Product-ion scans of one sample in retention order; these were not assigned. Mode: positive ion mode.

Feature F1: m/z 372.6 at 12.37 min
m/z 323.5 [100%], 273.5 [84%], 305.5 [70%], 291.5 [44%], 287.5 [39%], 372.7 [38%], 255.4 [34%], 95.2 [32%], 277.5 [31%], 121.2 [30%], 81.2 [26%], 135.3 [26%], 324.5 [25%], 133.2 [22%], 109.2 [22%], 173.5 [21%], 145.2 [20%].

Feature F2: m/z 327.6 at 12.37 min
m/z 277.5 [100%], 327.5 [28%], 69.1 [22%], 295.5 [22%], 109.2 [20%], 259.5 [18%], 81.2 [18%], 249.5 [17%], 121.2 [17%], 95.2 [17%], 83.2 [17%], 309.5 [16%], 327.7 [14%], 107.2 [14%], 119.2 [14%], 123.2 [13%], 278.5 [13%].

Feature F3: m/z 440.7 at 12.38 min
m/z 163.2 [100%], 243.4 [91%], 105.1 [24%], 125.2 [12%], 203.3 [11%], 244.4 [9%], 149.2 [9%], 257.4 [9%], 164.2 [8%], 97.2 [6%], 107.2 [5%], 153.2 [4%], 109.2 [4%], 83.2 [3%], 135.2 [3%], 391.6 [3%], 249.4 [3%], 440.7 [2%].

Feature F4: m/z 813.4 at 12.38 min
m/z 313.6 [100%], 552.1 [40%], 314.6 [29%], 553.1 [26%], 539.8 [14%], 239.5 [8%], 540.8 [7%], 465.7 [6%], 95.2 [5%], 109.2 [3%], 466.7 [2%].

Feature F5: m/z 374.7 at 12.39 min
m/z 325.6 [100%], 374.7 [79%], 279.5 [69%], 109.2 [61%], 123.2 [59%], 95.2 [56%], 187.3 [50%], 201.3 [48%], 81.2 [45%], 307.5 [36%], 83.2 [34%], 215.4 [28%], 293.5 [27%], 275.5 [26%], 133.2 [25%], 169.3 [24%], 137.3 [24%].

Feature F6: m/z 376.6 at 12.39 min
m/z 129.1 [100%], 185.3 [66%], 117.2 [22%], 259.4 [22%], 243.4 [18%], 95.2 [15%], 81.2 [13%], 83.2 [12%], 195.4 [12%], 275.5 [11%], 135.3 [10%], 109.2 [10%], 125.2 [10%], 69.1 [10%], 293.5 [10%], 133.2 [10%], 121.2 [10%], 157.2 [7%], 130.2 [6%], 111.1 [5%], 139.1 [5%].

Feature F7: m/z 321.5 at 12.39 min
m/z 291.5 [100%], 263.5 [47%], 235.4 [34%], 292.5 [12%], 147.3 [10%], 95.2 [8%], 69.1 [8%], 81.2 [8%], 217.4 [7%], 173.5 [7%], 109.2 [7%], 151.2 [6%], 133.2 [6%], 207.3 [6%], 93.2 [6%], 119.2 [6%].

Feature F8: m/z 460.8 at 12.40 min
m/z 95.2 [100%], 173.3 [95%], 411.7 [95%], 393.7 [95%], 191.3 [89%], 173.5 [83%], 109.2 [77%], 81.2 [77%], 121.2 [77%], 365.6 [76%], 460.8 [70%], 177.3 [64%], 149.3 [62%], 147.3 [62%], 83.2 [59%], 135.3 [58%], 69.1 [56%], 223.4 [55%], 107.2 [54%], 460.7 [48%], 425.7 [42%], 443.7 [39%].

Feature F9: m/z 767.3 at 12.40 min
m/z 767.3 [100%], 133.2 [58%], 89.1 [46%], 291.5 [45%], 750.2 [32%], 247.5 [30%], 751.3 [25%], 177.3 [22%], 121.2 [13%], 87.1 [12%], 165.3 [10%], 335.6 [10%], 175.3 [10%], 85.2 [8%], 248.5 [8%], 149.2 [8%], 221.4 [7%], 147.2 [7%], 131.2 [7%], 146.9 [6%], 767.2 [5%], 624.0 [5%].

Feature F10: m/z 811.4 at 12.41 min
m/z 811.4 [100%], 133.2 [85%], 89.1 [57%], 291.5 [56%], 795.3 [54%], 173.5 [32%], 247.5 [29%], 794.3 [26%], 87.1 [21%], 177.3 [20%], 292.5 [16%], 147.2 [16%], 121.2 [14%], 131.2 [13%], 175.3 [11%], 811.2 [9%], 165.3 [9%], 371.5 [8%], 380.6 [8%], 134.2 [8%], 367.0 [7%], 228.9 [7%].

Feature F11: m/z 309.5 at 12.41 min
m/z 277.5 [100%], 277.5 [62%], 309.5 [51%], 81.2 [30%], 121.2 [25%], 107.2 [25%], 109.2 [25%], 179.3 [24%], 93.2 [24%], 95.2 [23%], 193.3 [23%], 71.2 [22%], 133.2 [22%], 137.2 [21%], 161.3 [20%], 59.1 [19%].

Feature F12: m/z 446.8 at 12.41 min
m/z 365.6 [100%], 397.7 [63%], 227.4 [26%], 347.6 [25%], 241.4 [24%], 255.4 [22%], 109.2 [19%], 213.3 [18%], 121.2 [18%], 95.2 [18%], 411.7 [17%], 81.2 [17%], 269.4 [16%], 181.3 [16%], 173.5 [16%], 163.3 [16%], 153.2 [16%], 191.3 [16%], 379.7 [15%], 446.7 [14%], 398.7 [13%], 446.7 [10%].

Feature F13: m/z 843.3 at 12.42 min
m/z 483.8 [100%], 245.4 [93%], 313.6 [91%], 227.4 [68%], 484.9 [65%], 314.6 [34%], 618.1 [30%], 173.5 [25%], 246.4 [18%], 228.4 [18%], 189.3 [17%], 125.2 [12%], 171.3 [12%], 173.5 [6%], 97.2 [6%], 109.2 [5%], 708.2 [4%], 135.2 [4%], 313.6 [4%], 239.5 [3%], 796.1 [3%], 784.7 [3%].

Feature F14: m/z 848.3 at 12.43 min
m/z 848.3 [100%], 173.5 [75%], 173.5 [31%], 660.0 [24%], 591.8 [13%], 173.5 [12%], 686.5 [10%], 203.4 [9%], 304.3 [9%], 147.2 [9%], 225.3 [9%], 262.7 [9%], 251.4 [9%], 717.6 [9%], 137.2 [8%], 203.3 [8%], 139.9 [8%], 113.2 [7%], 133.6 [7%], 121.4 [7%], 108.9 [6%], 115.8 [6%].

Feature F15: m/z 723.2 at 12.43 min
m/z 89.1 [100%], 723.2 [90%], 133.2 [78%], 706.2 [46%], 291.5 [46%], 247.5 [43%], 707.2 [36%], 87.1 [30%], 177.3 [25%], 121.2 [17%], 173.5 [15%], 85.2 [15%], 165.3 [14%], 292.5 [14%], 147.2 [11%], 131.2 [10%], 335.6 [10%], 149.2 [9%], 221.4 [8%], 579.9 [4%], 723.2 [4%], 675.0 [3%].

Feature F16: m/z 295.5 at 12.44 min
m/z 279.5 [100%], 209.4 [63%], 95.2 [44%], 125.2 [28%], 81.2 [27%], 265.4 [26%], 121.2 [25%], 279.5 [24%], 251.4 [24%], 67.1 [23%], 109.2 [21%], 69.1 [20%], 135.3 [19%], 97.2 [19%], 93.2 [19%], 107.2 [18%].

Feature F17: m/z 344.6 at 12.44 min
m/z 295.5 [100%], 277.5 [41%], 296.5 [14%], 280.5 [13%], 309.5 [13%], 267.5 [11%], 298.5 [11%], 95.2 [9%], 109.2 [8%], 313.5 [7%], 81.2 [7%], 278.5 [7%], 149.3 [6%], 111.2 [6%], 69.1 [6%], 123.2 [6%], 344.7 [4%].

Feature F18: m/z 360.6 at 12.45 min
m/z 297.5 [100%], 279.5 [66%], 311.5 [31%], 209.4 [21%], 251.4 [18%], 298.5 [16%], 261.4 [14%], 280.5 [10%], 95.2 [8%], 283.5 [7%], 312.5 [6%], 81.2 [6%], 121.2 [5%], 109.2 [5%], 233.4 [5%], 215.4 [5%], 129.1 [4%], 360.7 [2%].

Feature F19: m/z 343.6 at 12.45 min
m/z 279.5 [100%], 295.5 [99%], 297.5 [72%], 293.5 [47%], 261.4 [44%], 277.5 [40%], 209.4 [39%], 95.2 [34%], 81.2 [30%], 251.4 [27%], 275.5 [25%], 109.2 [23%], 121.2 [21%], 123.2 [18%], 69.1 [17%], 125.2 [16%], 81.1 [9%].

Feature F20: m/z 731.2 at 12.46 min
m/z 145.2 [100%], 731.2 [21%], 173.5 [20%], 731.1 [12%], 173.5 [12%], 146.2 [9%], 87.1 [8%], 205.3 [4%], 133.2 [4%], 268.4 [4%], 93.2 [4%], 576.3 [4%], 479.7 [4%], 245.4 [4%], 115.2 [4%], 91.3 [3%], 301.8 [3%], 165.3 [3%], 165.5 [3%], 429.1 [3%], 121.2 [3%], 441.7 [3%].

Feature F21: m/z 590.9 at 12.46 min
m/z 590.9 [100%], 280.4 [53%], 89.1 [39%], 133.2 [25%], 574.0 [24%], 291.5 [18%], 109.2 [14%], 95.2 [14%], 188.2 [14%], 81.2 [13%], 591.0 [12%], 541.8 [11%], 209.3 [11%], 121.2 [11%], 121.2 [10%], 173.5 [10%], 135.2 [10%], 220.3 [9%], 248.3 [9%], 107.2 [9%], 163.3 [9%], 447.7 [8%].

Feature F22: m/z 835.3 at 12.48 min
m/z 173.5 [100%], 541.3 [9%], 384.9 [8%], 275.5 [8%], 288.0 [7%], 301.2 [7%], 155.1 [7%], 246.0 [7%], 188.0 [6%], 126.0 [6%], 146.8 [6%], 123.7 [6%], 109.2 [5%], 133.4 [5%], 117.8 [5%], 105.4 [5%], 89.1 [4%], 93.1 [3%].

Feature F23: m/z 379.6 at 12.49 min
m/z 379.6 [100%], 195.3 [30%], 89.1 [12%], 133.2 [6%], 173.5 [3%], 379.7 [3%], 71.2 [2%], 151.2 [2%], 109.2 [1%], 177.3 [1%], 95.2 [1%], 347.6 [1%], 379.6 [1%], 69.1 [1%], 133.2 [1%], 81.2 [1%], 107.2 [1%], 149.2 [1%], 363.7 [1%].

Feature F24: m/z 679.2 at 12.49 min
m/z 311.6 [100%], 133.2 [95%], 481.8 [93%], 89.1 [91%], 679.2 [85%], 245.4 [79%], 227.4 [70%], 662.1 [59%], 291.5 [53%], 482.8 [39%], 247.5 [36%], 663.1 [29%], 177.3 [28%], 312.6 [24%], 87.1 [20%], 173.5 [20%], 189.3 [20%], 125.2 [16%], 121.2 [16%], 97.2 [14%], 85.2 [14%], 535.8 [6%].

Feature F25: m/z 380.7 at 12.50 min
m/z 195.3 [100%], 89.1 [49%], 380.6 [37%], 133.2 [28%], 196.3 [6%], 151.2 [5%], 71.2 [5%], 177.3 [5%], 317.5 [4%], 363.7 [4%], 107.2 [4%], 85.2 [4%], 95.2 [3%], 275.5 [2%], 331.6 [2%], 121.2 [2%], 349.6 [2%].

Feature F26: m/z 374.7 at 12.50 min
m/z 279.5 [100%], 293.5 [70%], 325.6 [52%], 275.5 [40%], 247.5 [35%], 95.2 [25%], 229.4 [24%], 81.2 [24%], 109.2 [24%], 280.5 [18%], 123.2 [14%], 265.5 [14%], 135.3 [14%], 343.6 [14%], 294.5 [12%], 67.1 [12%].

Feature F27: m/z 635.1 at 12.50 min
m/z 635.1 [100%], 89.1 [87%], 133.2 [81%], 618.0 [74%], 291.5 [53%], 247.5 [37%], 619.0 [34%], 177.3 [25%], 121.2 [18%], 165.3 [17%], 85.2 [16%], 87.1 [13%], 335.6 [13%], 173.5 [11%], 491.8 [10%], 147.2 [10%], 292.5 [10%], 131.2 [9%], 209.3 [9%], 175.3 [7%], 635.0 [4%], 634.9 [4%].

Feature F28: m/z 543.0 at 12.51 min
m/z 89.1 [100%], 133.2 [70%], 525.9 [57%], 543.0 [30%], 526.9 [27%], 177.3 [24%], 542.9 [19%], 85.2 [19%], 371.6 [18%], 71.2 [16%], 327.5 [11%], 117.2 [11%], 133.2 [10%], 243.5 [9%], 109.2 [9%], 123.2 [9%], 542.9 [8%], 125.2 [8%], 287.5 [8%], 95.2 [7%], 149.2 [7%], 511.8 [6%].

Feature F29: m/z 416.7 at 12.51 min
m/z 317.5 [100%], 349.6 [67%], 275.5 [29%], 307.5 [27%], 137.2 [26%], 318.5 [18%], 416.7 [16%], 367.6 [15%], 289.5 [15%], 335.6 [15%], 381.6 [13%], 350.6 [13%], 123.2 [12%], 81.2 [9%], 385.6 [9%], 95.2 [8%], 109.2 [7%], 135.3 [7%], 416.7 [4%].

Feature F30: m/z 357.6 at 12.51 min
m/z 279.5 [100%], 81.2 [65%], 95.2 [60%], 109.2 [50%], 293.5 [40%], 247.5 [40%], 229.4 [37%], 275.5 [32%], 123.2 [28%], 67.1 [26%], 135.3 [22%], 121.2 [21%], 133.2 [19%], 147.3 [17%], 107.2 [17%], 137.3 [16%].

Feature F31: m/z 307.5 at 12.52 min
m/z 275.5 [100%], 247.5 [28%], 307.5 [28%], 95.2 [22%], 307.6 [17%], 109.2 [15%], 81.2 [15%], 107.2 [15%], 257.4 [14%], 121.2 [13%], 163.3 [13%], 135.3 [12%], 93.2 [10%], 177.3 [10%], 69.1 [10%], 151.3 [9%].

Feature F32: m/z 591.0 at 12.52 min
m/z 89.1 [100%], 133.2 [99%], 574.0 [97%], 591.0 [78%], 590.9 [77%], 291.5 [69%], 280.4 [48%], 575.0 [48%], 247.5 [44%], 177.3 [29%], 165.3 [28%], 121.2 [27%], 85.2 [27%], 447.7 [25%], 292.5 [20%], 87.1 [18%], 147.2 [14%], 209.3 [14%], 173.5 [13%], 335.6 [11%], 188.2 [10%], 130.2 [10%].

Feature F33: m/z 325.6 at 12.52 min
m/z 293.5 [100%], 325.6 [38%], 275.5 [31%], 247.5 [28%], 81.2 [19%], 111.2 [17%], 95.2 [17%], 109.2 [16%], 125.2 [15%], 97.2 [15%], 69.1 [15%], 229.4 [14%], 121.2 [12%], 294.5 [12%], 93.2 [12%], 153.2 [12%].

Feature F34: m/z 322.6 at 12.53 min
m/z 151.2 [100%], 89.1 [60%], 71.2 [29%], 192.3 [25%], 290.5 [19%], 164.3 [16%], 322.6 [16%], 133.2 [13%], 85.2 [12%], 291.5 [12%], 125.2 [10%], 107.2 [7%], 97.2 [7%], 203.3 [7%], 99.2 [7%], 81.2 [6%].

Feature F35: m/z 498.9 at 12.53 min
m/z 89.1 [100%], 133.2 [60%], 481.9 [55%], 177.3 [24%], 482.9 [21%], 327.5 [21%], 498.9 [18%], 85.2 [17%], 71.2 [17%], 173.5 [13%], 243.5 [11%], 283.5 [11%], 498.8 [9%], 130.2 [9%], 95.2 [7%], 109.2 [7%], 97.2 [6%], 287.5 [6%], 117.2 [6%], 481.8 [5%], 498.7 [5%], 69.1 [5%].

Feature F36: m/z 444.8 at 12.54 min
m/z 363.6 [100%], 395.7 [41%], 345.6 [37%], 377.6 [32%], 317.6 [31%], 364.6 [17%], 95.2 [13%], 109.2 [12%], 81.2 [12%], 327.6 [12%], 396.7 [10%], 346.6 [8%], 123.2 [8%], 349.6 [8%], 335.6 [8%], 409.7 [7%], 173.5 [7%], 121.2 [7%], 318.6 [7%], 444.7 [7%], 427.7 [5%], 444.8 [4%].

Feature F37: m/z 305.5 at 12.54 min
m/z 305.6 [100%], 89.1 [80%], 71.2 [49%], 151.2 [47%], 273.5 [45%], 81.2 [22%], 119.2 [21%], 59.1 [21%], 305.5 [21%], 131.2 [17%], 91.1 [15%], 107.2 [15%], 85.2 [15%], 147.2 [15%], 97.2 [13%], 125.2 [13%].

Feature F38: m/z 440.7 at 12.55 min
m/z 173.3 [100%], 107.2 [75%], 201.3 [51%], 131.2 [50%], 133.2 [49%], 159.2 [48%], 117.2 [43%], 145.2 [33%], 440.7 [26%], 233.4 [24%], 79.1 [23%], 105.2 [23%], 93.2 [21%], 159.3 [20%], 163.2 [20%], 119.2 [20%], 113.2 [19%], 93.1 [17%], 440.7 [11%], 81.1 [8%], 423.8 [7%].

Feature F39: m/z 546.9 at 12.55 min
m/z 89.1 [100%], 529.9 [94%], 133.2 [88%], 291.5 [56%], 530.9 [53%], 546.9 [40%], 247.5 [40%], 165.3 [33%], 403.6 [32%], 121.2 [29%], 177.3 [27%], 546.9 [22%], 85.2 [19%], 209.3 [17%], 147.2 [14%], 292.5 [14%], 404.6 [11%], 335.6 [9%], 149.2 [9%], 121.2 [8%], 529.8 [6%], 497.8 [4%].

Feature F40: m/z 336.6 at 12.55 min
m/z 151.2 [100%], 89.1 [53%], 87.1 [17%], 109.2 [16%], 71.2 [14%], 133.2 [12%], 305.5 [11%], 85.2 [10%], 319.6 [10%], 319.6 [8%], 123.2 [8%], 95.2 [7%], 287.5 [7%], 173.5 [7%], 149.3 [6%], 152.3 [6%].

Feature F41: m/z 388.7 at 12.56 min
m/z 249.4 [100%], 349.6 [72%], 327.6 [71%], 281.5 [65%], 69.1 [56%], 83.2 [49%], 263.5 [48%], 95.2 [47%], 97.2 [45%], 121.2 [43%], 149.2 [43%], 313.5 [42%], 109.2 [41%], 203.3 [41%], 81.2 [40%], 189.3 [37%], 245.5 [34%].

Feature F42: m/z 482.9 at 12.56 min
m/z 283.5 [100%], 89.1 [73%], 133.2 [59%], 227.4 [37%], 284.5 [16%], 177.3 [13%], 95.2 [12%], 109.2 [10%], 133.2 [10%], 104.2 [9%], 231.4 [8%], 121.2 [8%], 107.2 [7%], 125.2 [7%], 81.2 [7%], 163.2 [7%], 465.8 [6%], 482.8 [6%], 451.7 [6%], 482.8 [6%], 482.9 [6%], 482.7 [5%].

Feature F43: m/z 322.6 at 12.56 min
m/z 192.3 [100%], 290.5 [79%], 322.6 [69%], 164.3 [48%], 71.2 [47%], 151.2 [46%], 203.3 [30%], 125.2 [28%], 89.1 [28%], 99.2 [20%], 97.2 [19%], 107.2 [13%], 153.2 [9%], 224.4 [9%], 135.2 [9%], 262.5 [9%].

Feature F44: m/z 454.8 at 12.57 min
m/z 89.1 [100%], 437.8 [80%], 133.2 [59%], 283.5 [28%], 177.3 [20%], 85.2 [19%], 71.2 [18%], 438.8 [17%], 243.5 [11%], 239.4 [10%], 163.2 [10%], 454.8 [9%], 257.4 [8%], 109.2 [7%], 97.2 [7%], 287.5 [7%], 173.5 [7%], 73.1 [5%], 83.2 [5%], 405.7 [4%], 454.7 [3%], 105.1 [3%].

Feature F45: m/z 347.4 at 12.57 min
m/z 347.4 [100%], 347.6 [16%], 347.6 [8%], 315.5 [7%], 69.1 [5%], 332.4 [4%], 251.4 [4%], 219.3 [4%], 329.6 [3%], 109.2 [3%], 287.5 [3%], 237.4 [3%], 233.4 [3%], 95.2 [3%], 305.3 [3%], 121.2 [3%], 81.2 [3%], 133.2 [2%], 135.3 [2%], 146.8 [1%], 146.9 [1%].

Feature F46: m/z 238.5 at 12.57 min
m/z 238.5 [100%], 138.3 [78%], 121.2 [26%], 100.2 [15%], 82.1 [5%], 93.2 [5%], 69.1 [4%], 95.2 [3%], 110.2 [2%], 111.2 [2%], 55.1 [2%], 97.2 [2%], 173.5 [2%].

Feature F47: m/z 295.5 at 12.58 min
m/z 295.5 [100%], 235.4 [60%], 263.4 [56%], 277.5 [54%], 57.1 [46%], 179.3 [38%], 101.2 [33%], 81.2 [31%], 129.2 [30%], 263.5 [29%], 95.2 [25%], 69.1 [24%], 133.2 [24%], 109.2 [21%], 147.3 [21%], 193.3 [18%].

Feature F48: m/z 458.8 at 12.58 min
m/z 315.5 [100%], 441.8 [58%], 89.1 [41%], 121.2 [37%], 165.3 [33%], 133.2 [32%], 409.7 [23%], 71.2 [20%], 95.2 [19%], 331.6 [18%], 377.6 [17%], 109.2 [17%], 291.5 [16%], 442.8 [16%], 316.5 [13%], 209.3 [13%], 247.5 [12%], 123.2 [12%], 345.6 [12%], 391.7 [11%], 458.7 [7%], 441.7 [7%].

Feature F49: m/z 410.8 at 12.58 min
m/z 89.1 [100%], 393.7 [99%], 133.2 [63%], 239.4 [44%], 85.2 [22%], 394.7 [21%], 71.2 [20%], 177.3 [14%], 243.5 [9%], 130.2 [9%], 195.3 [7%], 151.2 [5%], 287.5 [5%], 97.2 [5%], 95.2 [5%], 73.1 [5%], 83.2 [4%], 109.2 [3%], 410.7 [3%].

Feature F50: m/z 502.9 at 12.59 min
m/z 485.8 [100%], 89.1 [88%], 359.6 [84%], 133.2 [75%], 291.5 [49%], 165.3 [45%], 486.8 [42%], 121.2 [41%], 71.2 [33%], 247.5 [31%], 502.9 [25%], 360.6 [22%], 177.3 [20%], 85.2 [19%], 209.3 [18%], 173.5 [14%], 292.5 [12%], 147.2 [11%], 502.8 [10%], 271.4 [9%], 471.7 [5%], 485.8 [4%].

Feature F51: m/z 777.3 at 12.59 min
m/z 133.2 [100%], 591.9 [82%], 777.3 [78%], 89.1 [77%], 177.3 [30%], 592.9 [30%], 87.1 [9%], 221.4 [9%], 130.2 [8%], 146.8 [7%], 353.6 [6%], 131.2 [5%], 777.2 [5%], 178.3 [5%], 416.2 [4%], 173.5 [4%], 644.7 [4%], 367.5 [4%], 395.6 [4%], 183.8 [4%], 317.2 [4%], 175.3 [4%].

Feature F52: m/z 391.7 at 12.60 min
m/z 327.6 [100%], 391.7 [94%], 257.4 [88%], 203.3 [82%], 204.3 [80%], 97.2 [60%], 263.5 [59%], 69.1 [54%], 83.2 [51%], 218.4 [49%], 245.5 [49%], 95.2 [46%], 360.6 [44%], 217.4 [44%], 125.2 [42%], 81.2 [36%], 121.2 [34%], 149.2 [31%], 79.1 [9%].

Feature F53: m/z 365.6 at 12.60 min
m/z 365.6 [100%], 349.6 [44%], 89.1 [43%], 195.3 [27%], 133.2 [20%], 71.2 [10%], 85.2 [9%], 365.6 [8%], 177.3 [4%], 95.2 [3%], 333.6 [3%], 243.5 [3%], 151.2 [3%], 173.5 [3%], 109.2 [3%], 97.2 [3%].

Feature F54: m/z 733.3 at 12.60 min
m/z 89.1 [100%], 133.2 [85%], 547.9 [58%], 733.3 [39%], 177.3 [31%], 548.9 [21%], 87.1 [10%], 221.4 [6%], 134.2 [5%], 131.2 [4%], 175.3 [4%], 90.2 [3%], 309.5 [3%], 283.5 [3%], 503.8 [3%], 130.2 [3%], 265.4 [3%], 117.2 [2%], 327.5 [2%], 178.3 [2%], 459.7 [2%].

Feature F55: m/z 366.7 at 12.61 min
m/z 89.1 [100%], 349.6 [86%], 195.3 [65%], 133.2 [48%], 71.2 [21%], 85.2 [20%], 350.6 [17%], 366.6 [12%], 177.3 [11%], 130.2 [11%], 151.2 [8%], 243.5 [5%], 107.2 [5%], 196.3 [4%], 90.2 [4%], 83.2 [3%].

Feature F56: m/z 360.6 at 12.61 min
m/z 297.5 [100%], 279.5 [73%], 223.4 [25%], 311.5 [25%], 251.4 [22%], 111.2 [17%], 298.5 [16%], 280.5 [13%], 95.2 [10%], 261.4 [10%], 121.2 [8%], 109.2 [7%], 81.2 [6%], 135.3 [6%], 233.4 [5%], 93.2 [5%], 85.1 [3%].

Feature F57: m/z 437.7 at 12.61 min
m/z 437.7 [100%], 239.4 [37%], 89.1 [21%], 133.2 [16%], 163.2 [13%], 437.7 [11%], 95.2 [9%], 109.2 [8%], 227.4 [8%], 121.2 [7%], 119.2 [6%], 337.5 [6%], 191.3 [6%], 81.2 [6%], 133.2 [6%], 107.2 [5%], 389.6 [5%], 437.7 [5%], 69.1 [4%], 421.7 [4%], 105.1 [3%], 421.8 [3%].

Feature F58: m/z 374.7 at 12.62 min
m/z 279.5 [100%], 325.6 [42%], 247.5 [41%], 293.5 [36%], 95.2 [35%], 275.5 [30%], 229.4 [29%], 81.2 [28%], 311.5 [24%], 109.2 [22%], 280.5 [19%], 67.1 [17%], 123.2 [15%], 265.5 [14%], 121.2 [14%], 135.3 [12%].

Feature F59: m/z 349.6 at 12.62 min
m/z 89.1 [100%], 349.6 [41%], 133.2 [38%], 195.3 [27%], 85.2 [22%], 71.2 [22%], 317.5 [13%], 151.2 [12%], 349.6 [12%], 289.5 [7%], 177.3 [7%], 95.2 [5%], 130.2 [5%], 69.1 [5%], 107.2 [4%], 121.2 [4%].

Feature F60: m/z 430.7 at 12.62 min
m/z 331.6 [100%], 349.6 [86%], 363.6 [54%], 321.6 [37%], 399.7 [27%], 303.5 [23%], 381.6 [22%], 229.4 [20%], 332.6 [18%], 175.2 [17%], 350.6 [17%], 147.3 [14%], 81.2 [13%], 109.2 [12%], 364.6 [12%], 413.7 [12%], 243.4 [11%], 95.2 [11%], 121.2 [10%], 395.7 [10%], 400.7 [6%], 430.7 [6%].

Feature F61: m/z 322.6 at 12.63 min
m/z 89.1 [100%], 151.2 [100%], 305.6 [42%], 133.2 [30%], 71.2 [25%], 85.2 [21%], 130.2 [11%], 291.5 [10%], 291.5 [5%], 107.2 [5%], 306.6 [4%], 97.2 [4%], 263.5 [3%], 152.3 [3%], 243.5 [3%], 83.2 [3%].

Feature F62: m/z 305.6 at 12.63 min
m/z 89.1 [100%], 151.2 [43%], 71.2 [28%], 305.6 [24%], 85.2 [21%], 133.2 [21%], 273.5 [21%], 125.2 [14%], 97.2 [13%], 119.2 [13%], 203.3 [10%], 81.2 [10%], 91.1 [9%], 147.2 [9%], 131.2 [9%], 145.2 [9%].

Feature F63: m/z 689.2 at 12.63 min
m/z 89.1 [100%], 133.2 [88%], 503.8 [66%], 689.2 [45%], 177.3 [27%], 504.8 [21%], 87.1 [8%], 221.4 [6%], 134.2 [5%], 90.2 [5%], 283.5 [4%], 131.2 [4%], 130.2 [4%], 459.7 [3%], 175.3 [3%], 415.7 [2%], 309.5 [2%], 265.4 [2%].

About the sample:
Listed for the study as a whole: Synechococcus, environmental samples
Mass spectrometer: Orbitrap ID-X
Method: Orbitrap ID-X, positive mode, MS2
Extract: PPL solid-phase extraction
Data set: DOM Interlab-LCMS 2021 - lab13
